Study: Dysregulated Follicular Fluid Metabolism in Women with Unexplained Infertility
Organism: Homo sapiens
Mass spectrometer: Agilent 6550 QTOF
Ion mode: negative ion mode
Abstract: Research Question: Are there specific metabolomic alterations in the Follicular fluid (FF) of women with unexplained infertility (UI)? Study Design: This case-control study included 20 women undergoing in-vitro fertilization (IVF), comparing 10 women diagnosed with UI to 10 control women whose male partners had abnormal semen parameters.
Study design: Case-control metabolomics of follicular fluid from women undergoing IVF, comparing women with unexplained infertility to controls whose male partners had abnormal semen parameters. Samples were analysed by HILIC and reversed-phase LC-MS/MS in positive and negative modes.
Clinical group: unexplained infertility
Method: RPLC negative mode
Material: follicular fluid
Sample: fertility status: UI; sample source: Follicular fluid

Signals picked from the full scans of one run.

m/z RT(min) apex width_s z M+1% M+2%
229.870 21.28 3.1e2 11 - - -
256.763 21.29 7.0e2 9 - - -
220.980 21.29 6.8e2 38 - - -
179.838 21.29 6.7e2 30 - - -
142.989 21.29 5.1e2 30 - - -
110.905 21.31 8.7e2 52 - - -
136.863 21.31 5.2e2 8 - - -
126.900 21.31 4.1e2 40 - - -
302.983 21.31 3.8e2 12 - - -
182.854 21.31 3.8e2 20 - - -
159.845 21.33 7.2e2 8 - - -
254.765 21.34 5.8e2 89 - - -
228.845 21.34 3.9e2 9 - - -
174.994 21.34 3.3e2 6 - - -
234.793 21.34 3.0e2 7 - - -
178.974 21.36 8.7e2 18 - - -
270.793 21.36 6.3e2 71 - - -
296.904 21.36 5.9e2 6 - - -
140.952 21.36 4.4e2 15 - - -
214.849 21.36 3.3e2 13 - - -
210.945 21.38 6.1e2 22 - - -
236.991 21.38 4.8e2 17 - - -
278.935 21.38 3.7e2 21 - - -
150.943 21.38 3.5e2 13 - - -
274.970 21.38 3.3e2 6 - - -
266.985 21.39 4.2e2 15 - - -
281.244 21.39 3.9e2 9 - - -
209.829 21.41 6.2e2 65 - - -
262.988 21.41 4.5e2 29 - - -
282.975 21.41 3.6e2 15 - - -
266.796 21.43 5.7e2 11 - - -
120.934 21.43 5.5e2 86 - - -
212.890 21.43 5.2e2 18 - - -
260.921 21.43 4.3e2 7 - - -
250.992 21.43 3.0e2 8 - - -
142.914 21.44 5.7e2 7 - - -
228.956 21.44 5.6e2 30 - - -
214.921 21.48 4.8e2 26 - - -
312.875 21.48 3.7e2 11 - - -
176.914 21.49 6.0e2 31 - - -
